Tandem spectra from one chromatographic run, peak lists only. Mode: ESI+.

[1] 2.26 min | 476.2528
428.222 ... 25
427.216 ... 100
303.145 ... 33
259.116 ... 56
249.098 ... 42
229.107 ... 28
215.091 ... 20
195.121 ... 26
171.065 ... 23
133.085 ... 23

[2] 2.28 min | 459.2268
427.216 ... 36
303.144 ... 77
260.122 ... 17
259.117 ... 100
229.107 ... 17
215.091 ... 46
171.064 ... 29
153.053 ... 37
151.095 ... 14
141.053 ... 17

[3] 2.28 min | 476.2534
428.225 ... 17
427.218 ... 100
303.143 ... 54
259.117 ... 87
249.098 ... 52
239.143 ... 14
215.088 ... 34
171.064 ... 14
153.053 ... 22
133.087 ... 17

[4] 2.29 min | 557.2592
555.106 ... 22
547.437 ... 32
468.734 ... 21
460.072 ... 20
452.807 ... 21
285.992 ... 21
271.013 ... 26
249.100 ... 100
239.154 ... 20
155.033 ... 28

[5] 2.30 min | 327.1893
309.189 ... 5
283.174 ... 16
239.150 ... 18
222.145 ... 4
221.137 ... 15
178.117 ... 4
177.111 ... 49
134.089 ... 12
133.085 ... 100
89.058 ... 61

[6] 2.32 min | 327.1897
283.175 ... 13
239.147 ... 10
221.138 ... 12
178.114 ... 5
177.111 ... 66
134.089 ... 9
133.085 ... 100
89.059 ... 46

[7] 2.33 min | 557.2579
555.264 ... 60
526.510 ... 66
459.245 ... 78
448.308 ... 70
383.074 ... 56
353.365 ... 54
316.875 ... 100
249.101 ... 79
231.044 ... 63
169.060 ... 85

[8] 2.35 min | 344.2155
328.205 ... 19
327.201 ... 100
177.112 ... 9
133.085 ... 15
89.060 ... 6

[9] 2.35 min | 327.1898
306.099 ... 20
287.897 ... 15
283.178 ... 21
280.943 ... 15
278.063 ... 14
239.153 ... 23
177.109 ... 71
134.093 ... 14
133.085 ... 100
89.057 ... 15

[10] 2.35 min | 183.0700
161.062 ... 57
159.970 ... 81
148.976 ... 30
143.995 ... 51
141.956 ... 23
137.048 ... 39
133.980 ... 36
131.983 ... 15
113.963 ... 100

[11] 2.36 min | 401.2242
375.966 ... 24
364.088 ... 23
361.381 ... 25
313.182 ... 48
175.089 ... 26
145.084 ... 89
133.084 ... 70
113.048 ... 24
101.058 ... 100
99.045 ... 28

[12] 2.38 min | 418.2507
403.240 ... 9
402.238 ... 29
401.289 ... 9
401.236 ... 100
370.879 ... 6
298.065 ... 8
272.127 ... 7
189.146 ... 6
177.110 ... 8
133.085 ... 17

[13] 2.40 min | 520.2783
472.246 ... 29
471.244 ... 100
347.168 ... 59
303.144 ... 74
273.133 ... 19
271.110 ... 66
259.117 ... 49
215.090 ... 22
153.055 ... 21
133.084 ... 17

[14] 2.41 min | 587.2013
543.214 ... 5
542.216 ... 30
541.217 ... 100
497.185 ... 12
391.126 ... 10
347.098 ... 6
303.078 ... 4

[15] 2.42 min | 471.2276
347.174 ... 87
303.143 ... 90
259.117 ... 100
215.093 ... 84
197.077 ... 42
195.122 ... 98
175.095 ... 33
171.063 ... 41
153.054 ... 45
133.083 ... 42

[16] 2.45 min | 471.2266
469.244 ... 43
347.172 ... 83
303.144 ... 100
259.117 ... 91
215.088 ... 83
195.122 ... 73
173.080 ... 42
153.053 ... 60
151.094 ... 84
133.087 ... 61

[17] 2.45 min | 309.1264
299.133 ... 54
293.083 ... 41
233.072 ... 36
226.109 ... 49
216.883 ... 37
212.079 ... 100
207.047 ... 47
195.076 ... 37
189.038 ... 45
182.013 ... 39

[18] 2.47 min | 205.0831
189.041 ... 32
188.018 ... 7
185.072 ... 9
183.078 ... 100
181.055 ... 7
181.029 ... 9
161.062 ... 68
160.054 ... 8
139.051 ... 8
137.093 ... 8

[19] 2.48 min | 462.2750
447.269 ... 7
446.267 ... 14
445.264 ... 100
393.208 ... 6
304.087 ... 8
303.086 ... 71
207.123 ... 4
151.037 ... 7
133.085 ... 17

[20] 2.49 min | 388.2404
372.230 ... 16
371.227 ... 100
177.110 ... 8
133.085 ... 18

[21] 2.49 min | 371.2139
331.094 ... 6
327.203 ... 8
295.079 ... 6
293.131 ... 7
283.178 ... 9
221.138 ... 20
195.126 ... 6
177.112 ... 48
133.085 ... 100
89.059 ... 42

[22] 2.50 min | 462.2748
446.263 ... 20
445.263 ... 100
304.088 ... 6
303.085 ... 31
189.110 ... 7
133.085 ... 18

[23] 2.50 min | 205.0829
188.974 ... 63
185.949 ... 72
183.084 ... 15
161.069 ... 100
139.110 ... 49
104.133 ... 15
92.076 ... 15

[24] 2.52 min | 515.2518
391.193 ... 47
348.171 ... 27
347.168 ... 100
303.143 ... 60
293.123 ... 36
285.130 ... 24
259.117 ... 95
215.091 ... 47
153.054 ... 22
133.086 ... 28

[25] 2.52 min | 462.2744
447.268 ... 7
446.266 ... 11
445.265 ... 100
145.085 ... 4
133.085 ... 13

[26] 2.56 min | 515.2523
513.278 ... 100
512.274 ... 93
347.167 ... 75
303.143 ... 65
285.137 ... 39
259.115 ... 80
215.092 ... 90
171.065 ... 36
153.054 ... 88
151.095 ... 32

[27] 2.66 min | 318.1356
316.142 ... 100
301.126 ... 13
263.103 ... 19
220.082 ... 11
219.080 ... 12
198.083 ... 10
195.120 ... 26
193.061 ... 29
133.076 ... 14
89.059 ... 12

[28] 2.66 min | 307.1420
219.080 ... 41
217.114 ... 55
217.090 ... 39
195.121 ... 47
193.060 ... 100
173.075 ... 57
158.071 ... 33
153.055 ... 35
130.053 ... 37
109.030 ... 39

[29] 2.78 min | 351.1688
349.181 ... 36
347.171 ... 40
305.159 ... 39
261.130 ... 64
217.104 ... 100
173.078 ... 68
153.053 ... 33
133.086 ... 26
129.052 ... 34
89.057 ... 27

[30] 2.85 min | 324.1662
322.148 ... 72
257.083 ... 30
218.119 ... 48
175.098 ... 32
174.966 ... 29
133.083 ... 39
131.068 ... 36
107.068 ... 78
89.058 ... 100
87.039 ... 31

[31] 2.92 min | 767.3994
735.398 ... 35
523.274 ... 78
480.250 ... 34
479.248 ... 95
435.222 ... 100
391.194 ... 68
347.170 ... 51
303.143 ... 32
285.132 ... 35
241.107 ... 38

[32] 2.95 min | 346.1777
344.161 ... 57
329.215 ... 37
315.155 ... 39
283.170 ... 44
268.914 ... 37
266.922 ... 37
253.165 ... 35
177.106 ... 65
164.072 ... 42
133.087 ... 100

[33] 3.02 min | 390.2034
315.972 ... 22
315.804 ... 22
303.150 ... 39
239.144 ... 49
195.122 ... 100
151.096 ... 40
133.083 ... 86
109.027 ... 33
89.058 ... 66
89.024 ... 24

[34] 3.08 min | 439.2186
435.218 ... 34
393.207 ... 49
391.197 ... 35
349.181 ... 58
305.158 ... 60
261.131 ... 86
217.104 ... 100
173.077 ... 69
153.053 ... 49
133.085 ... 44

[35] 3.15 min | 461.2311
393.204 ... 32
349.187 ... 48
305.159 ... 48
261.131 ... 100
217.104 ... 93
195.125 ... 33
173.077 ... 27
153.056 ... 38
133.085 ... 31
109.027 ... 28

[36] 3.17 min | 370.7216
355.161 ... 38
221.136 ... 35
178.118 ... 20
177.112 ... 100
175.093 ... 23
166.087 ... 27
153.060 ... 18
133.086 ... 98
90.063 ... 23
89.058 ... 86

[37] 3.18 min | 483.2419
437.240 ... 43
393.210 ... 47
349.183 ... 71
305.159 ... 43
261.129 ... 100
217.103 ... 71
197.079 ... 39
173.079 ... 45
133.085 ... 37
109.028 ... 51

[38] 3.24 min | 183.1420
162.013 ... 8
159.970 ... 9
157.139 ... 6
156.138 ... 100
145.963 ... 6
141.959 ... 10
111.947 ... 6
100.076 ... 17
97.065 ... 8

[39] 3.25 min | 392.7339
382.105 ... 33
356.894 ... 26
337.193 ... 28
336.690 ... 29
291.053 ... 26
235.146 ... 28
210.117 ... 26
178.123 ... 32
133.085 ... 100
89.058 ... 69

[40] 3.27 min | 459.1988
437.218 ... 13
436.713 ... 50
436.213 ... 100
425.722 ... 27
425.222 ... 47
414.197 ... 13
277.097 ... 25
251.082 ... 27
233.068 ... 17
207.051 ... 23

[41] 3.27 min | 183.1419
181.040 ... 10
177.982 ... 12
161.133 ... 10
159.968 ... 29
157.145 ... 13
156.137 ... 100
154.124 ... 10
141.955 ... 37
123.045 ... 15
100.073 ... 52

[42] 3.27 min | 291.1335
277.098 ... 48
271.131 ... 26
262.117 ... 28
251.076 ... 100
233.074 ... 52
225.061 ... 19
221.923 ... 22
218.101 ... 34
196.084 ... 39
143.096 ... 19

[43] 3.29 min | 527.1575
343.100 ... 15
325.089 ... 5
199.060 ... 12
185.081 ... 26
182.053 ... 7
181.049 ... 100

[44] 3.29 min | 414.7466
327.202 ... 20
309.194 ... 13
283.176 ... 31
243.161 ... 15
233.080 ... 27
199.125 ... 15
177.111 ... 56
144.075 ... 13
133.086 ... 100
89.057 ... 32

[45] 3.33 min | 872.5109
855.517 ... 37
716.992 ... 39
674.014 ... 31
476.966 ... 31
235.080 ... 31
179.129 ... 42
177.110 ... 100
167.139 ... 33
151.090 ... 31
133.085 ... 67

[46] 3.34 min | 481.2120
459.227 ... 14
458.725 ... 41
458.228 ... 100
450.246 ... 17
448.232 ... 28
447.739 ... 33
277.093 ... 31
251.078 ... 19
205.047 ... 14
133.087 ... 22

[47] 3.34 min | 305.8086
286.284 ... 53
277.087 ... 58
271.901 ... 57
270.994 ... 100
263.017 ... 52
244.996 ... 55
222.969 ... 69
218.098 ... 63
211.023 ... 51
109.101 ... 62

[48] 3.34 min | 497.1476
472.257 ... 20
469.248 ... 100
460.510 ... 19
436.385 ... 20
313.087 ... 77
233.069 ... 27
169.049 ... 52
153.057 ... 23
152.043 ... 25
151.039 ... 98

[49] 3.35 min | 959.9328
899.506 ... 49
896.161 ... 75
866.511 ... 51
778.384 ... 51
721.461 ... 56
665.649 ... 52
532.596 ... 54
484.961 ... 100
390.095 ... 58
381.202 ... 56

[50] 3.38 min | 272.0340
262.033 ... 27
261.027 ... 100
245.033 ... 8
244.022 ... 13
243.016 ... 74
225.004 ... 23
181.014 ... 6
169.117 ... 8
169.050 ... 70
151.038 ... 57

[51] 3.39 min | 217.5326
215.035 ... 35
206.127 ... 19
206.036 ... 65
204.063 ... 14
199.991 ... 16
199.026 ... 14
173.080 ... 14
158.153 ... 14
151.039 ... 100
101.096 ... 16

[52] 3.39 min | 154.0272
152.044 ... 19
151.073 ... 8
151.039 ... 100
143.028 ... 16
134.015 ... 12
125.015 ... 6
116.001 ... 17
99.940 ... 21
97.991 ... 53
79.014 ... 20

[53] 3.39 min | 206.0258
194.987 ... 6
193.103 ... 13
178.118 ... 31
170.961 ... 19
151.039 ... 100

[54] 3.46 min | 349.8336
337.163 ... 29
303.108 ... 27
277.096 ... 64
251.073 ... 45
233.070 ... 100
196.087 ... 41
181.086 ... 26
177.113 ... 51
133.085 ... 42
89.060 ... 61

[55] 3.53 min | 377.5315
321.124 ... 46
277.096 ... 87
262.123 ... 53
251.077 ... 31
233.069 ... 100
218.094 ... 29
196.086 ... 56
177.114 ... 38
133.085 ... 96
89.060 ... 74

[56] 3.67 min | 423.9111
393.212 ... 11
327.199 ... 19
283.176 ... 12
265.164 ... 10
221.136 ... 13
210.117 ... 10
177.112 ... 62
133.085 ... 100
124.078 ... 11
89.059 ... 43

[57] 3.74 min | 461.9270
446.861 ... 15
415.252 ... 16
327.200 ... 16
221.141 ... 21
178.115 ... 18
177.112 ... 83
164.103 ... 13
133.085 ... 100
102.066 ... 14
89.059 ... 63

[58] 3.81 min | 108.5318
98.511 ... 100
97.512 ... 33

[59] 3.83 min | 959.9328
922.913 ... 75
591.120 ... 79
580.303 ... 100
529.180 ... 98
408.108 ... 77
376.225 ... 87
293.085 ... 77
289.100 ... 94
285.080 ... 79
257.114 ... 76

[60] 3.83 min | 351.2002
349.191 ... 81
345.200 ... 77
308.925 ... 86
299.056 ... 100
280.867 ... 88
263.062 ... 85
233.070 ... 96
164.042 ... 89
137.062 ... 83
97.100 ... 93

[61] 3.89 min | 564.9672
327.198 ... 17
283.174 ... 18
265.164 ... 12
178.118 ... 13
177.110 ... 83
134.084 ... 13
133.085 ... 100
131.070 ... 19
117.091 ... 21
89.059 ... 52

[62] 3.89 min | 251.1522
234.950 ... 100
229.985 ... 13
221.922 ... 15
216.944 ... 20
214.916 ... 29
198.929 ... 20
165.035 ... 11
164.967 ... 11
158.908 ... 15
111.916 ... 12

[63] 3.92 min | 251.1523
234.949 ... 100
233.144 ... 18
232.927 ... 15
216.941 ... 22
204.019 ... 20
169.130 ... 15
123.116 ... 15
112.083 ... 20
101.062 ... 19
100.046 ... 18

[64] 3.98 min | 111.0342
100.030 ... 57
93.042 ... 58
91.026 ... 39
88.023 ... 100
79.018 ... 44

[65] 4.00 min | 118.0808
100.999 ... 100

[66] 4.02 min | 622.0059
607.336 ... 57
604.602 ... 61
600.797 ... 53
598.810 ... 67
596.269 ... 61
540.007 ... 100
487.784 ... 64
369.885 ... 63
352.952 ... 75
252.933 ... 54

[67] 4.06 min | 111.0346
106.028 ... 40
97.027 ... 100
96.008 ... 16
80.075 ... 14
79.016 ... 35

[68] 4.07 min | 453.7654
452.246 ... 39
451.260 ... 66
450.745 ... 33
419.857 ... 45
341.081 ... 36
320.877 ... 38
275.161 ... 37
147.103 ... 33
129.086 ... 33
103.074 ... 100

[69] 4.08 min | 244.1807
240.930 ... 14
235.947 ... 10
227.187 ... 33
227.106 ... 21
226.183 ... 100
199.185 ... 11
185.042 ... 17
181.157 ... 26
180.175 ... 13
97.093 ... 10

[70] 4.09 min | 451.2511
449.291 ... 91
362.664 ... 65
336.029 ... 70
335.176 ... 72
309.165 ... 99
251.083 ... 82
221.141 ... 86
221.128 ... 79
190.057 ... 60
103.074 ... 100

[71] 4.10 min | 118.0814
118.085 ... 100
100.023 ... 11
95.014 ... 13

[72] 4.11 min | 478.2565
475.776 ... 100
469.731 ... 48
323.173 ... 51
291.897 ... 51
286.828 ... 67
273.147 ... 45
254.167 ... 47
184.071 ... 55
104.079 ... 55
89.050 ... 55

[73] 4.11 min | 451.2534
449.228 ... 34
439.142 ... 31
401.837 ... 37
341.852 ... 33
309.168 ... 53
251.123 ... 77
224.127 ... 40
133.083 ... 43
103.075 ... 100
89.057 ... 42

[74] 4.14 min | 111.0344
100.030 ... 52
99.013 ... 100
97.027 ... 21
96.008 ... 67
79.016 ... 66
75.006 ... 26

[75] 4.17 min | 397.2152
395.221 ... 60
359.262 ... 100
343.119 ... 58
303.239 ... 54
261.919 ... 77
227.136 ... 71
144.080 ... 73
131.083 ... 75
119.087 ... 59
103.076 ... 55

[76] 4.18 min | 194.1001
177.976 ... 14
176.978 ... 100
175.977 ... 15
174.974 ... 31
165.006 ... 23
158.973 ... 25
133.100 ... 22
129.978 ... 11
117.086 ... 19
83.051 ... 24

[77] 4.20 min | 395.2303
393.286 ... 46
279.156 ... 47
239.139 ... 82
233.070 ... 45
209.160 ... 52
195.117 ... 47
185.041 ... 46
121.098 ... 44
111.039 ... 48
103.077 ... 100

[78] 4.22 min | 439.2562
437.247 ... 21
253.162 ... 22
239.049 ... 19
165.097 ... 19
161.114 ... 26
147.100 ... 89
133.086 ... 21
117.091 ... 40
107.068 ... 27
103.074 ... 100

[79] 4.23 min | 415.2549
408.890 ... 54
403.217 ... 47
378.917 ... 47
317.050 ... 44
299.903 ... 39
285.857 ... 49
167.115 ... 55
133.085 ... 69
117.090 ... 100
103.075 ... 60

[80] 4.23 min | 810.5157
707.471 ... 56
698.732 ... 50
691.316 ... 52
676.814 ... 50
658.724 ... 49
263.127 ... 56
251.077 ... 67
147.100 ... 100
103.078 ... 56
95.086 ... 72

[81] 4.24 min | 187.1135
181.977 ... 90
169.986 ... 26
152.948 ... 49
136.940 ... 27
109.100 ... 100

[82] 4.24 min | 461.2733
290.167 ... 14
221.095 ... 16
199.094 ... 20
191.128 ... 15
161.115 ... 16
147.100 ... 70
133.085 ... 27
118.092 ... 21
117.089 ... 25
103.074 ... 100

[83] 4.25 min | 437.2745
435.269 ... 53
435.164 ... 35
324.944 ... 22
191.128 ... 24
177.051 ... 25
151.083 ... 19
147.102 ... 31
133.085 ... 27
117.092 ... 46
103.075 ... 100

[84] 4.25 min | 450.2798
448.763 ... 82
448.260 ... 76
353.121 ... 30
341.320 ... 37
335.181 ... 35
309.167 ... 38
272.096 ... 31
177.111 ... 56
124.083 ... 32
103.073 ... 100

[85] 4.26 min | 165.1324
156.138 ... 16
138.125 ... 45
128.933 ... 8
114.960 ... 21
111.115 ... 100
84.960 ... 13

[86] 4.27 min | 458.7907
456.128 ... 14
455.908 ... 15
357.862 ... 15
248.118 ... 19
191.127 ... 16
161.120 ... 17
151.082 ... 14
133.088 ... 14
103.074 ... 100
89.056 ... 22

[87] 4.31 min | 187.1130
181.954 ... 63
169.991 ... 75
162.005 ... 72
152.952 ... 85
95.083 ... 100

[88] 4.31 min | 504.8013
259.180 ... 40
205.143 ... 69
195.114 ... 73
187.105 ... 39
177.111 ... 87
160.107 ... 35
147.103 ... 73
133.085 ... 100
103.073 ... 88
89.066 ... 36

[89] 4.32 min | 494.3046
492.787 ... 54
492.292 ... 100
473.295 ... 17
381.682 ... 17
204.131 ... 17
175.100 ... 18
147.102 ... 40
131.071 ... 27
121.090 ... 21
117.087 ... 32

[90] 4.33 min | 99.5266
97.029 ... 100
88.023 ... 59
82.009 ... 17
81.935 ... 25
81.013 ... 22
79.018 ... 87

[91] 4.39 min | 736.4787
734.403 ... 63
728.628 ... 62
703.173 ... 51
668.728 ... 50
622.173 ... 50
460.139 ... 47
177.110 ... 51
167.068 ... 51
117.090 ... 78
103.073 ... 100

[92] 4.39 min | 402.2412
292.828 ... 47
280.691 ... 58
206.129 ... 46
202.117 ... 72
147.100 ... 82
133.082 ... 61
131.087 ... 51
117.092 ... 92
103.076 ... 49
89.057 ... 100

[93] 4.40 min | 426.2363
424.300 ... 43
423.740 ... 26
307.214 ... 19
306.203 ... 31
231.137 ... 23
213.106 ... 26
147.102 ... 31
117.090 ... 25
103.075 ... 100
89.057 ... 23

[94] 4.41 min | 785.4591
712.703 ... 70
671.053 ... 67
606.339 ... 100
506.841 ... 85
374.309 ... 98
365.347 ... 83
353.123 ... 83
275.082 ... 65
256.143 ... 86
211.137 ... 73

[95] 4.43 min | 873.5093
870.599 ... 100
869.587 ... 99
804.838 ... 29
663.955 ... 28
639.732 ... 28
539.016 ... 25
478.961 ... 26
415.078 ... 29
147.101 ... 26
139.115 ... 31

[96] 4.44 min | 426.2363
424.655 ... 68
408.230 ... 71
386.855 ... 67
209.142 ... 66
207.108 ... 65
202.122 ... 82
165.101 ... 75
147.101 ... 66
117.092 ... 82
103.080 ... 100

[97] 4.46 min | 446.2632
209.130 ... 28
177.111 ... 51
165.095 ... 27
147.100 ... 42
133.085 ... 93
129.091 ... 34
118.098 ... 43
117.088 ... 42
103.077 ... 100
89.057 ... 28

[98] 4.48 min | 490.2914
253.160 ... 27
224.132 ... 28
209.138 ... 26
177.112 ... 68
161.116 ... 88
147.100 ... 93
133.085 ... 43
117.089 ... 91
103.074 ... 100
89.059 ... 32

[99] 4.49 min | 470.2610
233.799 ... 21
229.072 ... 22
191.137 ... 21
177.109 ... 41
175.131 ... 26
161.117 ... 23
147.104 ... 37
131.106 ... 31
117.090 ... 67
103.076 ... 100

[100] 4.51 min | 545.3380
543.827 ... 17
543.328 ... 37
224.135 ... 17
177.112 ... 36
175.133 ... 17
147.100 ... 62
133.085 ... 43
117.090 ... 36
103.074 ... 100
89.059 ... 20

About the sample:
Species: Homo sapiens
Instrument: maXis
Extract: ethanol-water 1:1
Material: facial skin swab
Method: C18 reverse phase, ESI positive, maXis
Clinical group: healthy
Dataset: Shiseido skin samples
Repository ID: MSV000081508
